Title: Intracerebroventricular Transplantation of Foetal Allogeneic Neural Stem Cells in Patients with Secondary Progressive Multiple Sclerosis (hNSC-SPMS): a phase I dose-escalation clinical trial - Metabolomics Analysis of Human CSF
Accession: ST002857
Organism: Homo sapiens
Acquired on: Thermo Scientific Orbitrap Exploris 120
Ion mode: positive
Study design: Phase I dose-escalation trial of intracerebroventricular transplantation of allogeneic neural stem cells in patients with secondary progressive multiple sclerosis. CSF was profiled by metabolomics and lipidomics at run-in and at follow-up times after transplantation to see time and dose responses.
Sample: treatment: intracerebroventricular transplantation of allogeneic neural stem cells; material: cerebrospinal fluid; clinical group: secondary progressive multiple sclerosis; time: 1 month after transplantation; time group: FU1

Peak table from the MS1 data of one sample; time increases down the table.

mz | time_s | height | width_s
147.9774 | 228 | 1.4e5 | 1
209.9460 | 228 | 6.0e5 | 2
92.5035 | 228 | 4.6e5 | 3
355.8764 | 228 | 4.3e5 | 1
354.9321 | 228 | 3.0e5 | 2
168.9195 | 228 | 2.6e5 | 2
114.5585 | 228 | 2.5e5 | 4
187.9983 | 228 | 2.2e5 | 2
101.5090 | 228 | 7.4e5 | 2
142.9912 | 228 | 5.8e5 | 2
326.9202 | 228 | 5.7e5 | 4
167.9864 | 228 | 5.4e5 | 2
118.0294 | 228 | 5.4e5 | 1
133.5301 | 228 | 5.0e5 | 2
407.0663 | 228 | 4.7e5 | 2
133.0330 | 228 | 4.4e5 | 2
123.0405 | 228 | 4.3e5 | 1
407.7560 | 228 | 4.1e5 | 3
291.8847 | 228 | 3.7e5 | 2
183.9822 | 228 | 3.5e5 | 5
332.9113 | 228 | 3.5e5 | 3
83.5360 | 228 | 3.4e5 | 1
101.0114 | 228 | 3.4e5 | 2
143.9810 | 228 | 3.0e5 | 2
307.8997 | 228 | 2.6e5 | 2
69.9937 | 228 | 2.4e5 | 5
187.9812 | 228 | 2.1e5 | 2
296.9655 | 228 | 1.9e5 | 1
119.5163 | 228 | 1.7e5 | 1
133.0313 | 228 | 1.6e5 | 3
285.8936 | 229 | 7.4e5 | 4
158.9723 | 229 | 7.0e5 | 1
132.0353 | 229 | 6.9e5 | 3
119.5280 | 229 | 6.3e5 | 2
271.9166 | 229 | 6.0e5 | 1
142.9591 | 229 | 6.0e5 | 5
226.0121 | 229 | 6.0e5 | 2
108.5178 | 229 | 5.8e5 | 1
434.8074 | 229 | 5.5e5 | 3
91.0060 | 229 | 5.4e5 | 2
145.9544 | 229 | 5.2e5 | 2
115.5158 | 229 | 5.1e5 | 1
130.0350 | 229 | 4.9e5 | 2
157.9739 | 229 | 4.6e5 | 2
359.8188 | 229 | 4.5e5 | 3
333.0475 | 229 | 4.3e5 | 5
112.5167 | 229 | 4.1e5 | 2
185.9970 | 229 | 4.0e5 | 2
129.5357 | 229 | 4.0e5 | 4
91.0087 | 229 | 3.8e5 | 3
77.5004 | 229 | 3.7e5 | 1
204.0202 | 229 | 3.1e5 | 2
157.9885 | 229 | 3.0e5 | 3
228.0075 | 229 | 2.9e5 | 2
211.0106 | 229 | 2.9e5 | 2
420.2656 | 229 | 2.9e5 | 2
484.2677 | 229 | 2.9e5 | 1
419.7662 | 229 | 2.8e5 | 2
113.5280 | 229 | 2.8e5 | 2
208.0152 | 229 | 2.7e5 | 2
246.8625 | 229 | 2.6e5 | 4
422.2734 | 229 | 2.4e5 | 3
161.9952 | 229 | 2.4e5 | 4
413.2664 | 229 | 2.4e5 | 2
412.7773 | 229 | 2.3e5 | 1
120.0257 | 229 | 2.2e5 | 7
160.9697 | 229 | 2.0e5 | 4
175.4803 | 229 | 1.8e5 | 1
312.9429 | 229 | 1.5e5 | 1
303.9043 | 229 | 1.4e5 | 4
158.9861 | 229 | 6.4e5 | 6
433.7716 | 229 | 5.2e5 | 2
302.9162 | 229 | 5.2e5 | 5
117.9596 | 229 | 5.1e5 | 8
346.9007 | 229 | 4.4e5 | 1
175.4918 | 229 | 4.0e5 | 4
493.7289 | 229 | 3.9e5 | 2
315.8905 | 229 | 3.8e5 | 2
217.0071 | 229 | 3.5e5 | 1
143.9968 | 229 | 3.1e5 | 2
72.9906 | 229 | 2.8e5 | 2
310.9105 | 229 | 2.8e5 | 1
812.6169 | 229 | 2.6e5 | 2
70.0126 | 229 | 2.6e5 | 3
92.0061 | 229 | 2.5e5 | 2
400.7660 | 229 | 2.4e5 | 3
702.2142 | 229 | 2.4e5 | 5
249.9573 | 229 | 2.0e5 | 5
535.1707 | 229 | 1.9e5 | 5
133.9746 | 229 | 1.8e5 | 2
397.3327 | 229 | 1.8e5 | 2
406.3379 | 229 | 1.8e5 | 2
785.6532 | 229 | 1.7e5 | 3
132.0322 | 229 | 1.4e5 | 4
206.0181 | 229 | 1.4e5 | 2
160.9836 | 229 | 1.4e5 | 2
95.0030 | 229 | 7.3e5 | 2
193.9773 | 229 | 7.3e5 | 2
104.0083 | 229 | 6.7e5 | 2
107.0200 | 229 | 6.3e5 | 4
420.7916 | 229 | 5.4e5 | 2
132.9551 | 229 | 5.1e5 | 2
81.9960 | 229 | 4.7e5 | 1
116.5168 | 229 | 4.7e5 | 2
348.8993 | 229 | 4.6e5 | 1
123.9549 | 229 | 4.5e5 | 2
215.0082 | 229 | 4.4e5 | 2
203.0218 | 229 | 4.3e5 | 4
103.0107 | 229 | 4.2e5 | 1
95.0041 | 229 | 3.8e5 | 2
122.5249 | 229 | 3.6e5 | 2
164.9814 | 229 | 3.5e5 | 2
344.9038 | 229 | 3.4e5 | 2
104.0095 | 229 | 3.4e5 | 2
134.9539 | 229 | 3.1e5 | 1
105.0088 | 229 | 3.0e5 | 2
96.9609 | 229 | 2.9e5 | 3
96.0036 | 229 | 2.9e5 | 2
317.8895 | 229 | 2.8e5 | 2
148.9688 | 229 | 2.8e5 | 2
186.0004 | 229 | 2.7e5 | 2
73.9891 | 229 | 2.5e5 | 2
313.9289 | 229 | 2.2e5 | 4
91.0277 | 229 | 2.2e5 | 2
150.9657 | 229 | 2.0e5 | 1
425.7742 | 229 | 2.0e5 | 3
101.0102 | 229 | 1.9e5 | 2
760.5858 | 229 | 1.7e5 | 2
74.9885 | 229 | 1.3e5 | 1
137.9875 | 230 | 7.2e5 | 5
131.0350 | 230 | 6.9e5 | 3
178.9907 | 230 | 5.8e5 | 8
174.9828 | 230 | 5.6e5 | 2
313.8937 | 230 | 5.4e5 | 3
421.7723 | 230 | 3.2e5 | 2
427.2977 | 230 | 3.2e5 | 3
172.9775 | 230 | 3.1e5 | 6
119.5139 | 230 | 3.0e5 | 5
117.0154 | 230 | 2.8e5 | 2
166.9801 | 230 | 2.4e5 | 2
813.6852 | 230 | 2.2e5 | 2
131.0218 | 230 | 2.2e5 | 6
169.0059 | 230 | 2.2e5 | 4
595.1560 | 230 | 2.1e5 | 5
197.0006 | 230 | 2.0e5 | 2
333.5478 | 230 | 2.0e5 | 5
91.0013 | 230 | 2.0e5 | 1
117.5234 | 230 | 1.9e5 | 2
406.7481 | 230 | 1.8e5 | 3
433.8195 | 230 | 1.5e5 | 2
297.0369 | 230 | 1.4e5 | 5
470.2527 | 230 | 1.1e5 | 2
420.2899 | 230 | 5.7e5 | 4
200.9957 | 230 | 5.1e5 | 5
103.0111 | 230 | 4.8e5 | 1
213.9463 | 230 | 3.7e5 | 3
125.9537 | 230 | 3.3e5 | 2
165.9829 | 230 | 2.9e5 | 6
107.5175 | 230 | 2.9e5 | 5
150.9958 | 230 | 2.7e5 | 6
131.0331 | 230 | 2.2e5 | 4
123.5234 | 230 | 1.9e5 | 2
106.5206 | 230 | 1.6e5 | 2
398.3408 | 230 | 1.5e5 | 2
155.9873 | 230 | 3.5e5 | 4
125.5356 | 230 | 3.1e5 | 5
128.9509 | 230 | 2.7e5 | 3
261.4653 | 230 | 2.4e5 | 6
177.9812 | 230 | 2.2e5 | 3
631.1929 | 230 | 2.1e5 | 5
196.9936 | 230 | 2.0e5 | 5
114.5158 | 230 | 1.9e5 | 2
222.0324 | 230 | 1.9e5 | 4
127.9723 | 230 | 1.8e5 | 6
127.9795 | 230 | 1.7e5 | 6
196.0168 | 230 | 7.2e5 | 5
520.1391 | 230 | 6.6e5 | 19
143.9589 | 230 | 5.5e5 | 2
108.0231 | 230 | 4.9e5 | 6
108.0152 | 230 | 4.3e5 | 4
248.1476 | 230 | 4.0e5 | 4
169.9773 | 230 | 3.9e5 | 6
139.0410 | 230 | 3.2e5 | 5
249.5929 | 230 | 3.0e5 | 4
537.1499 | 230 | 2.3e5 | 36
668.1776 | 230 | 1.7e5 | 6
483.2602 | 230 | 1.6e5 | 2
261.8896 | 230 | 1.5e5 | 3
84.0809 | 230 | 1.4e5 | 4
811.6689 | 230 | 1.4e5 | 4
77.0011 | 231 | 2.5e5 | 5
168.9987 | 231 | 2.2e5 | 6
113.0292 | 231 | 2.1e5 | 2
83.0605 | 231 | 1.9e5 | 2
69.4946 | 231 | 1.7e5 | 3
119.5230 | 231 | 5.7e5 | 5
117.5301 | 231 | 4.6e5 | 5
300.0552 | 231 | 2.8e5 | 6
131.0235 | 231 | 2.6e5 | 5
141.9950 | 231 | 2.2e5 | 6
140.9513 | 231 | 2.1e5 | 6
153.9983 | 231 | 1.5e5 | 4
160.9644 | 231 | 1.4e5 | 2
114.9643 | 231 | 6.4e5 | 6
521.1356 | 231 | 4.1e5 | 13
224.9885 | 231 | 2.6e5 | 5
182.9619 | 231 | 2.3e5 | 8
147.9705 | 231 | 2.2e5 | 3
125.5296 | 231 | 4.8e5 | 4
137.0375 | 231 | 3.2e5 | 4
407.8197 | 231 | 3.0e5 | 5
122.9640 | 231 | 2.9e5 | 5
251.9347 | 231 | 2.8e5 | 3
239.2370 | 231 | 2.8e5 | 7
203.0811 | 231 | 2.7e5 | 3
288.8926 | 231 | 2.4e5 | 3
117.0244 | 231 | 2.1e5 | 3
96.0110 | 231 | 1.9e5 | 4
119.5161 | 231 | 1.5e5 | 5
67.9959 | 231 | 1.5e5 | 3
166.0041 | 231 | 1.3e5 | 3
282.2792 | 231 | 1.1e5 | 2
167.0128 | 232 | 4.5e5 | 4
105.0164 | 232 | 3.7e5 | 5
201.9909 | 232 | 3.5e5 | 5
594.1584 | 232 | 3.0e5 | 12
249.9390 | 232 | 3.0e5 | 4
259.0286 | 232 | 2.7e5 | 7
234.6336 | 232 | 2.7e5 | 1
113.0295 | 232 | 1.9e5 | 2
259.5283 | 232 | 1.7e5 | 3
221.9939 | 232 | 1.5e5 | 2
120.5257 | 232 | 1.1e5 | 2
296.0379 | 232 | 5.4e5 | 5
487.1099 | 232 | 1.9e5 | 6
190.0714 | 232 | 1.3e5 | 16
272.2302 | 232 | 1.2e5 | 2
110.0345 | 232 | 1.1e5 | 5
143.9590 | 232 | 3.5e5 | 2
456.1683 | 232 | 2.6e5 | 6
206.0205 | 232 | 2.4e5 | 2
96.5150 | 232 | 2.2e5 | 8
125.9643 | 232 | 2.2e5 | 7
522.1365 | 232 | 2.0e5 | 5
166.9907 | 232 | 2.0e5 | 5
117.0270 | 232 | 1.4e5 | 4
279.9003 | 232 | 1.2e5 | 2
300.9207 | 233 | 1.9e5 | 5
119.0295 | 233 | 6.6e5 | 2
193.9890 | 233 | 2.3e5 | 7
83.0605 | 233 | 1.9e5 | 7
429.0888 | 233 | 1.6e5 | 15
110.5416 | 233 | 1.5e5 | 2
374.0975 | 233 | 1.5e5 | 2
123.0405 | 233 | 1.3e5 | 2
227.9437 | 233 | 1.1e5 | 2
173.0301 | 233 | 5.0e5 | 11
611.1688 | 233 | 1.2e5 | 4
948.8326 | 233 | 1.5e5 | 2
133.9747 | 233 | 1.3e5 | 5
835.8567 | 234 | 5.1e5 | 2
150.0142 | 234 | 3.3e5 | 10
165.9942 | 234 | 1.5e5 | 6
171.9591 | 234 | 1.0e5 | 3
138.4800 | 234 | 3.2e5 | 6
318.8867 | 234 | 3.1e5 | 4
891.3790 | 234 | 3.1e5 | 3
786.7478 | 234 | 2.9e5 | 4
955.1203 | 234 | 2.0e5 | 1
303.2530 | 234 | 9.5e4 | 3
174.9534 | 234 | 4.7e5 | 4
891.3114 | 234 | 2.9e5 | 2
834.7939 | 234 | 2.9e5 | 2
835.1067 | 234 | 2.9e5 | 2
891.4457 | 234 | 2.5e5 | 5
955.0485 | 234 | 2.5e5 | 5
953.8331 | 234 | 2.4e5 | 4
114.5187 | 234 | 1.9e5 | 2
131.9298 | 234 | 1.7e5 | 5
737.7310 | 234 | 1.6e5 | 2
595.1373 | 234 | 1.1e5 | 2
891.5796 | 234 | 2.9e5 | 6
742.8727 | 234 | 2.2e5 | 2
834.9195 | 234 | 2.1e5 | 2
785.9242 | 234 | 1.9e5 | 1
890.3112 | 234 | 1.8e5 | 6
885.8433 | 234 | 1.7e5 | 2
891.8468 | 235 | 3.3e5 | 2
836.1707 | 235 | 2.8e5 | 2
836.0451 | 235 | 2.6e5 | 2
556.1728 | 235 | 1.9e5 | 35
741.1956 | 235 | 1.1e5 | 4
954.1185 | 235 | 1.1e5 | 2
891.6474 | 235 | 4.8e5 | 4
890.5113 | 235 | 2.9e5 | 4
282.9104 | 235 | 2.1e5 | 8
835.9192 | 235 | 4.5e5 | 2
835.7938 | 235 | 2.9e5 | 3
199.0294 | 235 | 1.4e5 | 15
834.9819 | 235 | 2.4e5 | 3
836.1065 | 235 | 2.4e5 | 3
834.8555 | 235 | 2.2e5 | 5
835.7311 | 235 | 2.0e5 | 3
110.5416 | 235 | 1.3e5 | 6
83.5359 | 235 | 1.2e5 | 8
955.4779 | 235 | 1.2e5 | 5
119.5155 | 235 | 7.8e4 | 2
954.0488 | 236 | 3.2e5 | 3
786.8652 | 236 | 2.5e5 | 2
954.9777 | 236 | 2.4e5 | 3
203.0810 | 236 | 1.9e5 | 3
953.9063 | 236 | 1.7e5 | 4
115.5166 | 236 | 1.2e5 | 5
562.1295 | 236 | 1.0e5 | 7
955.2627 | 236 | 4.1e5 | 4
891.5157 | 236 | 2.8e5 | 2
114.5186 | 236 | 1.5e5 | 1
955.1920 | 236 | 4.7e5 | 4
954.1915 | 236 | 2.1e5 | 2
538.1502 | 236 | 1.0e5 | 10
96.0110 | 236 | 9.1e4 | 1
113.5175 | 237 | 2.1e5 | 15
269.1384 | 237 | 9.1e4 | 2
610.1846 | 237 | 8.5e4 | 2
891.3805 | 237 | 3.8e5 | 1
835.9819 | 237 | 2.9e5 | 5
891.2452 | 237 | 2.1e5 | 4
786.9834 | 237 | 1.5e5 | 5
84.0809 | 237 | 1.1e5 | 3
94.5469 | 237 | 1.0e5 | 8
785.9840 | 237 | 1.4e5 | 2
954.2627 | 237 | 1.2e5 | 2
114.5178 | 237 | 1.1e5 | 3
101.0116 | 237 | 9.6e4 | 2
119.0294 | 237 | 1.7e5 | 2
110.0088 | 237 | 1.3e5 | 5
786.6890 | 238 | 1.2e5 | 1
83.0375 | 238 | 9.3e4 | 12
535.1706 | 238 | 7.8e4 | 13
834.7308 | 238 | 1.9e5 | 2
954.1201 | 238 | 1.4e5 | 2
669.1755 | 238 | 8.7e4 | 6
101.0119 | 238 | 7.1e4 | 2
890.4462 | 238 | 2.4e5 | 3
743.2064 | 238 | 1.5e5 | 2
836.2316 | 238 | 1.4e5 | 3
649.1246 | 238 | 6.2e4 | 9
785.9247 | 238 | 2.6e5 | 2
503.1079 | 238 | 6.1e4 | 11
373.1047 | 239 | 8.6e4 | 11
169.9602 | 239 | 8.2e4 | 9
155.9746 | 239 | 8.1e4 | 9
707.1695 | 239 | 8.3e4 | 2
84.0809 | 239 | 6.9e4 | 5
193.9773 | 239 | 6.6e4 | 6
195.0877 | 239 | 4.8e4 | 4
247.4678 | 239 | 1.0e5 | 5
338.3418 | 239 | 8.6e4 | 13
631.1927 | 239 | 7.6e4 | 13
131.9298 | 239 | 7.2e4 | 6
891.3126 | 239 | 6.3e4 | 2
112.5197 | 240 | 3.4e5 | 2
954.0491 | 240 | 1.7e5 | 4
954.3343 | 240 | 1.5e5 | 3
448.1170 | 240 | 1.1e5 | 9
94.0034 | 240 | 1.0e5 | 10
114.5189 | 240 | 7.1e4 | 4
139.0410 | 240 | 7.0e4 | 5
78.9991 | 240 | 6.2e4 | 2
119.5152 | 240 | 5.5e4 | 8
115.9642 | 240 | 5.4e5 | 5
953.9065 | 240 | 1.0e5 | 4
742.9840 | 240 | 8.6e4 | 2
98.0161 | 240 | 7.8e4 | 3
786.8645 | 240 | 1.1e5 | 2
171.9591 | 240 | 6.4e4 | 5
249.5929 | 240 | 5.1e4 | 3
119.0295 | 240 | 1.9e5 | 2
890.6459 | 240 | 1.8e5 | 2
785.7465 | 240 | 1.8e5 | 4
953.9775 | 240 | 1.7e5 | 1
99.5150 | 240 | 9.1e4 | 4
174.9568 | 240 | 4.9e4 | 3
145.0353 | 241 | 2.9e5 | 19
954.2646 | 241 | 7.9e4 | 2
890.5116 | 241 | 7.8e4 | 2
104.0084 | 241 | 7.6e4 | 6
93.0042 | 241 | 1.7e5 | 16
101.0114 | 241 | 9.1e4 | 5
891.5801 | 241 | 8.4e4 | 2
157.0132 | 241 | 4.5e4 | 3
836.0439 | 241 | 1.4e5 | 3
133.9747 | 241 | 8.1e4 | 12
101.0963 | 241 | 4.8e4 | 2
117.0244 | 241 | 4.1e4 | 2
891.7805 | 242 | 1.2e5 | 3
836.1687 | 242 | 7.7e4 | 3
703.2147 | 242 | 6.7e4 | 23
299.9127 | 242 | 5.2e4 | 14
265.2527 | 242 | 4.7e4 | 2
